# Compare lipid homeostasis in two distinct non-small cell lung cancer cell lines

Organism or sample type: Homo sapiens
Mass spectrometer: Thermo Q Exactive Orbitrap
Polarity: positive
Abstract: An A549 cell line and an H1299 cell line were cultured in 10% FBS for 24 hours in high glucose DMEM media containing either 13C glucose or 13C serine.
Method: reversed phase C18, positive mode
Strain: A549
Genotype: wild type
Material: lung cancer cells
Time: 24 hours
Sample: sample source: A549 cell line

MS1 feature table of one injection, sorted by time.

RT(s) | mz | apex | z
681 | 720.4973 | 8.8e5 | -
681 | 699.6406 | 6.4e5 | -
681 | 664.4898 | 6.0e5 | -
681 | 1237.8131 | 5.7e5 | 1
681 | 732.4421 | 5.4e5 | -
681 | 656.6088 | 5.0e5 | -
681 | 928.5854 | 4.8e5 | -
681 | 763.4977 | 4.7e5 | -
681 | 553.2948 | 4.6e5 | -
681 | 676.5257 | 4.4e5 | -
681 | 349.2364 | 4.1e5 | -
681 | 661.6144 | 3.7e5 | -
681 | 365.3018 | 3.0e5 | -
682 | 738.6442 | 3.1e6 | 1
682 | 643.5647 | 2.4e6 | 1
682 | 646.5743 | 1.7e6 | 1
682 | 601.4850 | 6.6e5 | -
682 | 917.5911 | 6.3e5 | -
682 | 925.5750 | 5.9e5 | -
683 | 766.5343 | 2.5e6 | -
683 | 1488.8908 | 2.5e6 | 1
683 | 733.9572 | 2.0e6 | 2
683 | 368.3878 | 1.2e6 | -
683 | 735.9427 | 1.1e6 | 2
683 | 757.5949 | 9.9e5 | -
683 | 880.7164 | 9.8e5 | 1
683 | 1175.8126 | 8.6e5 | 1
683 | 760.6270 | 8.5e5 | -
683 | 748.5059 | 5.1e5 | -
683 | 1498.0068 | 5.1e5 | -
683 | 1245.8188 | 4.9e5 | -
683 | 894.6023 | 4.1e5 | -
683 | 604.6025 | 4.0e5 | -
683 | 774.5654 | 3.9e5 | -
684 | 1466.9074 | 2.7e6 | 1
684 | 489.4143 | 2.0e6 | -
684 | 834.5826 | 1.6e6 | -
684 | 274.0913 | 1.4e6 | -
684 | 885.6716 | 1.3e6 | 1
684 | 863.6902 | 1.2e6 | -
684 | 744.9471 | 1.1e6 | 2
684 | 755.9385 | 9.6e5 | 2
684 | 292.1019 | 9.0e5 | -
684 | 724.9529 | 8.4e5 | 2
684 | 638.5887 | 8.2e5 | -
684 | 340.0038 | 7.6e5 | -
684 | 569.4533 | 7.2e5 | -
684 | 699.5067 | 5.4e5 | -
684 | 381.2965 | 5.3e5 | -
684 | 838.5969 | 4.4e5 | 1
684 | 1490.9870 | 3.6e5 | -
684 | 283.1215 | 3.6e5 | -
684 | 1157.8020 | 3.4e5 | -
684 | 366.1385 | 2.7e5 | -
685 | 696.4953 | 3.1e6 | 1
685 | 815.5515 | 2.4e6 | -
685 | 631.5657 | 1.8e6 | -
685 | 833.5761 | 1.4e6 | -
685 | 635.5788 | 1.4e6 | -
685 | 624.2752 | 1.4e6 | -
685 | 684.5383 | 1.1e6 | -
685 | 832.5672 | 1.1e6 | -
685 | 678.5409 | 1.0e6 | -
685 | 755.5874 | 1.0e6 | -
685 | 880.5831 | 1.0e6 | 1
685 | 476.4013 | 1.0e6 | -
685 | 1263.8266 | 9.3e5 | 1
685 | 718.4778 | 8.1e5 | -
685 | 267.2676 | 7.1e5 | -
685 | 972.7340 | 6.0e5 | -
685 | 823.5811 | 5.3e5 | -
686 | 536.1641 | 2.8e6 | 1
686 | 821.5766 | 1.2e6 | -
686 | 803.6006 | 9.7e5 | -
686 | 224.0626 | 5.6e5 | -
686 | 775.5681 | 4.8e5 | -
686 | 810.6803 | 4.3e5 | -
686 | 625.5501 | 1.8e6 | 1
686 | 847.5728 | 1.7e6 | -
686 | 630.6177 | 8.1e5 | -
686 | 804.6045 | 8.1e5 | -
686 | 714.5032 | 7.8e5 | -
686 | 787.5056 | 7.5e5 | -
686 | 827.5884 | 4.8e5 | -
686 | 225.0599 | 4.3e5 | -
687 | 839.5479 | 2.8e6 | 1
687 | 844.5631 | 9.6e5 | -
687 | 843.5604 | 8.1e5 | -
687 | 717.5157 | 7.2e5 | -
687 | 1504.3849 | 4.5e5 | -
688 | 1475.1350 | 2.6e6 | -
688 | 1478.1432 | 2.0e6 | -
688 | 1502.1396 | 1.7e6 | -
688 | 1483.1609 | 1.6e6 | -
688 | 1129.3388 | 1.5e6 | -
688 | 1490.1829 | 1.1e6 | 1
688 | 818.5647 | 1.0e6 | -
688 | 816.6792 | 8.6e5 | -
688 | 763.0616 | 8.0e5 | -
688 | 758.0455 | 7.8e5 | -
688 | 842.5585 | 7.4e5 | -
688 | 822.5798 | 7.0e5 | -
688 | 511.3963 | 5.7e5 | -
689 | 773.6008 | 3.2e6 | -
689 | 792.5624 | 2.8e6 | -
689 | 729.6699 | 2.4e6 | -
689 | 773.5190 | 1.8e6 | 1
689 | 1489.0887 | 1.8e6 | 1
689 | 808.6524 | 1.7e6 | 1
689 | 703.5481 | 1.7e6 | -
689 | 697.5284 | 1.4e6 | -
689 | 1131.3445 | 1.3e6 | 1
689 | 1459.1157 | 1.0e6 | -
689 | 759.0492 | 9.7e5 | -
689 | 1134.8565 | 9.3e5 | -
689 | 1440.1442 | 8.9e5 | -
689 | 819.5640 | 8.7e5 | 1
689 | 1510.1587 | 8.0e5 | -
689 | 878.8077 | 7.6e5 | -
689 | 1123.8184 | 7.5e5 | 2
689 | 765.0686 | 6.6e5 | -
689 | 1448.1698 | 6.6e5 | -
689 | 813.6674 | 6.0e5 | -
689 | 812.6657 | 5.9e5 | -
690 | 712.4875 | 2.8e6 | 1
690 | 796.6284 | 2.5e6 | 1
690 | 497.3806 | 2.5e6 | -
690 | 699.5356 | 2.4e6 | 1
690 | 457.3880 | 2.2e6 | 1
690 | 816.5529 | 2.0e6 | 1
690 | 1437.1348 | 1.2e6 | 1
690 | 696.5257 | 1.1e6 | -
690 | 802.5965 | 1.1e6 | -
690 | 1462.1264 | 9.8e5 | -
690 | 731.6765 | 8.8e5 | -
690 | 1121.8108 | 7.4e5 | -
690 | 1136.8628 | 6.6e5 | -
690 | 668.6165 | 6.2e5 | -
690 | 881.7560 | 6.1e5 | -
690 | 472.4065 | 5.7e5 | -
690 | 386.2372 | 5.1e5 | -
690 | 804.6433 | 4.3e5 | -
690 | 1467.1068 | 3.3e6 | 1
690 | 774.6033 | 2.9e6 | -
690 | 761.6477 | 2.5e6 | -
690 | 1479.1483 | 2.5e6 | 1
690 | 475.3988 | 2.4e6 | -
690 | 770.5102 | 2.3e6 | 1
690 | 1484.1656 | 1.9e6 | 1
690 | 1495.1143 | 1.6e6 | 1
690 | 760.0516 | 1.5e6 | -
690 | 698.5336 | 1.4e6 | -
690 | 845.5671 | 1.1e6 | -
690 | 1492.1913 | 1.1e6 | -
690 | 660.6134 | 1.0e6 | -
690 | 549.4867 | 1.0e6 | -
690 | 841.5550 | 9.9e5 | -
690 | 805.6062 | 8.9e5 | -
690 | 981.8578 | 6.2e5 | -
690 | 803.6356 | 4.4e5 | -
691 | 775.6047 | 3.4e6 | 1
691 | 1464.0972 | 2.5e6 | 1
691 | 1476.1368 | 2.4e6 | 1
691 | 1473.1265 | 2.4e6 | 1
691 | 773.5758 | 2.1e6 | -
691 | 779.6167 | 2.1e6 | 1
691 | 756.0382 | 1.5e6 | -
691 | 761.0566 | 1.5e6 | -
691 | 1486.0785 | 1.4e6 | 1
691 | 815.5021 | 1.4e6 | 1
691 | 1125.8253 | 1.3e6 | 2
691 | 848.5767 | 1.3e6 | 1
691 | 715.4987 | 1.2e6 | 1
691 | 1132.8487 | 1.2e6 | 1
691 | 757.0423 | 1.2e6 | -
691 | 1134.3532 | 1.1e6 | 1
691 | 1129.8398 | 1.1e6 | 2
691 | 764.0647 | 9.9e5 | -
691 | 763.6563 | 9.0e5 | -
691 | 825.5336 | 8.2e5 | -
691 | 1511.1627 | 8.0e5 | -
691 | 851.5873 | 7.6e5 | -
691 | 766.0715 | 7.3e5 | -
691 | 1502.3855 | 7.1e5 | -
691 | 1513.1747 | 6.0e5 | -
691 | 1120.3054 | 4.3e5 | -
692 | 805.6418 | 2.7e6 | 1
692 | 812.4931 | 2.3e6 | 1
692 | 1503.1448 | 1.3e6 | 1
692 | 762.0585 | 1.2e6 | -
692 | 846.5705 | 1.2e6 | -
692 | 755.0347 | 1.2e6 | -
692 | 1131.8439 | 1.0e6 | -
692 | 1122.3149 | 9.8e5 | 1
692 | 823.5284 | 8.7e5 | -
692 | 1124.8221 | 8.7e5 | -
692 | 814.6735 | 8.1e5 | 1
692 | 590.5106 | 7.8e5 | -
692 | 821.5249 | 7.3e5 | -
692 | 817.6812 | 5.0e5 | -
